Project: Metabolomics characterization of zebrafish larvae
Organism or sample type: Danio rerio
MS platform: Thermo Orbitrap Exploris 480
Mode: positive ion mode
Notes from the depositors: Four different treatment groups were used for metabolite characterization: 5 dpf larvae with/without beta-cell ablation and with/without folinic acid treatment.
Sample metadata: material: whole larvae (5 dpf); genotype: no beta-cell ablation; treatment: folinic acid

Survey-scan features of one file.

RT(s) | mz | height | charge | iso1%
448 | 274.125 | 2.0e5 | - | -
448 | 221.077 | 1.9e5 | - | -
448 | 263.028 | 1.9e5 | - | -
448 | 221.017 | 1.7e5 | - | -
448 | 199.144 | 1.6e5 | - | -
448 | 126.022 | 1.5e5 | - | -
448 | 244.093 | 1.4e5 | - | -
448 | 617.023 | 1.3e5 | - | -
448 | 224.128 | 1.3e5 | - | -
448 | 378.151 | 1.3e5 | - | -
448 | 112.023 | 1.2e5 | - | -
448 | 642.968 | 1.2e5 | - | -
448 | 305.109 | 1.1e5 | - | -
448 | 195.968 | 1.0e5 | - | -
448 | 283.019 | 8.7e4 | - | -
448 | 384.188 | 8.6e4 | - | -
448 | 300.059 | 7.9e4 | - | -
448 | 92.016 | 7.9e4 | - | -
448 | 247.166 | 7.4e4 | - | -
448 | 160.060 | 6.9e4 | - | -
449 | 231.036 | 7.2e5 | - | -
449 | 203.007 | 6.6e5 | - | -
449 | 278.064 | 5.9e5 | - | -
449 | 142.035 | 5.1e5 | - | -
449 | 252.144 | 3.8e5 | - | -
449 | 193.082 | 3.7e5 | - | -
449 | 246.108 | 3.2e5 | - | -
449 | 544.991 | 2.5e5 | - | -
449 | 127.039 | 2.4e5 | - | -
449 | 314.171 | 2.3e5 | - | -
449 | 344.086 | 2.2e5 | - | -
449 | 285.119 | 2.1e5 | - | -
449 | 199.999 | 1.9e5 | - | -
449 | 133.059 | 1.9e5 | - | -
449 | 525.028 | 1.8e5 | - | -
449 | 447.112 | 1.8e5 | - | -
449 | 201.033 | 1.8e5 | - | -
449 | 545.957 | 1.7e5 | - | -
449 | 564.921 | 1.7e5 | - | -
449 | 255.145 | 1.5e5 | - | -
449 | 586.018 | 1.4e5 | - | -
449 | 768.033 | 1.4e5 | - | -
449 | 586.976 | 1.4e5 | - | -
449 | 152.049 | 1.3e5 | - | -
449 | 177.958 | 1.2e5 | - | -
449 | 563.923 | 1.2e5 | - | -
449 | 360.081 | 1.2e5 | - | -
449 | 234.108 | 1.2e5 | - | -
449 | 270.120 | 1.1e5 | - | -
449 | 413.124 | 1.1e5 | - | -
449 | 653.225 | 1.0e5 | - | -
449 | 356.145 | 1.0e5 | - | -
449 | 643.928 | 9.4e4 | - | -
449 | 258.119 | 9.3e4 | - | -
449 | 312.192 | 9.2e4 | - | -
449 | 774.053 | 8.8e4 | - | -
449 | 294.181 | 8.7e4 | - | -
449 | 305.138 | 8.1e4 | - | -
449 | 407.165 | 8.0e4 | - | -
449 | 237.979 | 7.5e4 | - | -
449 | 539.045 | 6.9e4 | - | -
449 | 246.091 | 7.1e5 | - | -
449 | 140.002 | 6.9e5 | - | -
449 | 307.083 | 5.9e5 | 2 | 20
449 | 271.104 | 5.3e5 | 1 | 11
449 | 164.093 | 3.8e5 | - | -
449 | 447.068 | 3.8e5 | - | -
449 | 124.024 | 2.8e5 | - | -
449 | 589.010 | 1.6e5 | - | -
449 | 332.194 | 1.6e5 | - | -
449 | 190.119 | 1.6e5 | - | -
449 | 313.596 | 1.5e5 | - | -
449 | 350.085 | 1.2e5 | - | -
449 | 257.054 | 1.2e5 | - | -
449 | 196.004 | 1.2e5 | - | -
449 | 160.097 | 9.7e4 | - | -
449 | 360.112 | 9.2e4 | - | -
449 | 579.183 | 9.2e4 | - | -
449 | 144.033 | 8.0e4 | - | -
449 | 556.138 | 7.8e4 | - | -
449 | 546.997 | 7.3e4 | - | -
449 | 158.118 | 7.3e4 | - | -
450 | 637.203 | 5.9e5 | - | -
450 | 641.206 | 5.3e5 | - | -
450 | 214.099 | 4.7e5 | - | -
450 | 183.061 | 3.9e5 | - | -
450 | 625.182 | 3.9e5 | - | -
450 | 640.203 | 3.1e5 | - | -
450 | 71.024 | 1.9e5 | - | -
450 | 636.199 | 1.4e5 | - | -
450 | 354.092 | 1.0e5 | - | -
450 | 624.177 | 8.4e4 | - | -
450 | 102.034 | 8.2e4 | - | -
450 | 251.028 | 8.1e4 | - | -
450 | 661.184 | 7.6e4 | - | -
451 | 93.059 | 4.8e5 | - | -
451 | 601.058 | 1.3e5 | - | -
451 | 597.051 | 9.7e4 | - | -
451 | 358.135 | 8.0e4 | - | -
451 | 669.080 | 7.8e4 | - | -
451 | 185.059 | 7.8e4 | - | -
451 | 888.533 | 3.1e5 | - | -
451 | 888.686 | 1.8e5 | - | -
451 | 349.135 | 1.6e5 | - | -
451 | 93.065 | 1.0e5 | - | -
451 | 199.001 | 9.9e4 | - | -
451 | 480.018 | 8.3e4 | - | -
452 | 495.999 | 5.4e5 | - | -
452 | 888.455 | 4.3e5 | - | -
452 | 335.095 | 3.6e5 | - | -
452 | 639.073 | 3.3e5 | - | -
452 | 82.537 | 1.7e5 | - | -
452 | 506.944 | 1.7e5 | - | -
452 | 578.031 | 1.5e5 | - | -
452 | 167.100 | 1.2e5 | - | -
452 | 494.996 | 1.1e5 | - | -
452 | 744.229 | 1.1e5 | - | -
452 | 334.092 | 1.0e5 | - | -
452 | 168.109 | 9.6e4 | - | -
452 | 230.045 | 9.3e4 | - | -
452 | 95.044 | 8.5e4 | - | -
452 | 376.146 | 7.7e4 | - | -
452 | 136.048 | 7.3e4 | - | -
452 | 524.956 | 7.0e4 | - | -
453 | 888.378 | 5.7e5 | - | -
453 | 168.103 | 5.3e5 | - | -
453 | 154.059 | 3.6e5 | - | -
453 | 191.066 | 2.7e5 | - | -
453 | 352.122 | 2.2e5 | - | -
453 | 163.109 | 1.8e5 | - | -
453 | 118.123 | 1.8e5 | - | -
453 | 888.610 | 1.4e5 | - | -
453 | 574.024 | 1.3e5 | - | -
453 | 319.125 | 1.1e5 | - | -
453 | 886.992 | 9.6e4 | - | -
453 | 200.068 | 8.5e4 | - | -
453 | 558.996 | 8.4e4 | - | -
453 | 512.024 | 7.2e4 | - | -
453 | 887.839 | 4.9e5 | - | -
453 | 513.027 | 4.1e5 | - | -
453 | 170.033 | 4.1e5 | - | -
453 | 323.075 | 4.1e5 | - | -
453 | 367.150 | 3.7e5 | 1 | 19
453 | 249.156 | 2.7e5 | - | -
453 | 158.012 | 2.4e5 | - | -
453 | 214.067 | 1.9e5 | - | -
453 | 547.972 | 1.7e5 | 1 | 26
453 | 886.837 | 1.5e5 | - | -
453 | 886.760 | 1.4e5 | - | -
453 | 306.177 | 1.0e5 | - | -
453 | 182.032 | 9.4e4 | - | -
453 | 505.004 | 8.2e4 | - | -
453 | 112.076 | 7.3e4 | - | -
454 | 120.065 | 6.1e5 | - | -
454 | 156.042 | 1.4e5 | - | -
454 | 887.687 | 1.2e5 | - | -
454 | 199.039 | 1.0e5 | - | -
454 | 376.183 | 9.6e4 | - | -
455 | 887.764 | 2.7e5 | - | -
455 | 144.102 | 1.9e5 | - | -
455 | 197.090 | 8.4e4 | - | -
455 | 884.838 | 7.5e4 | - | -
455 | 618.984 | 7.3e4 | - | -
455 | 170.058 | 7.3e4 | - | -
455 | 160.045 | 7.3e4 | - | -
455 | 496.015 | 5.1e5 | - | -
455 | 118.061 | 3.8e5 | - | -
455 | 488.235 | 3.6e5 | 1 | 27
455 | 86.060 | 3.2e5 | - | -
455 | 649.023 | 1.6e5 | - | -
455 | 200.023 | 1.1e5 | - | -
455 | 243.109 | 9.4e4 | - | -
455 | 505.961 | 9.2e4 | - | -
456 | 246.111 | 3.2e5 | - | -
456 | 515.329 | 2.5e5 | - | -
456 | 164.008 | 1.4e5 | - | -
456 | 217.118 | 1.4e5 | - | -
456 | 884.685 | 1.2e5 | - | -
456 | 86.096 | 1.0e5 | - | -
456 | 514.326 | 8.9e4 | - | -
457 | 283.045 | 3.0e5 | - | -
457 | 291.130 | 2.7e5 | - | -
457 | 85.076 | 2.4e5 | - | -
457 | 124.087 | 1.3e5 | - | -
457 | 230.090 | 1.2e5 | - | -
457 | 173.128 | 6.7e5 | 1 | 9
457 | 197.129 | 5.2e5 | - | -
457 | 228.143 | 5.0e5 | 1 | 14
457 | 74.060 | 4.3e5 | - | -
457 | 534.173 | 1.1e5 | - | -
457 | 78.067 | 1.1e5 | - | -
457 | 237.012 | 1.0e5 | - | -
457 | 196.125 | 8.6e4 | - | -
458 | 102.055 | 5.1e5 | - | -
458 | 231.170 | 3.3e5 | - | -
458 | 187.108 | 2.2e5 | - | -
458 | 124.024 | 1.7e5 | - | -
458 | 227.139 | 1.5e5 | - | -
458 | 514.299 | 1.3e5 | - | -
458 | 389.180 | 1.2e5 | - | -
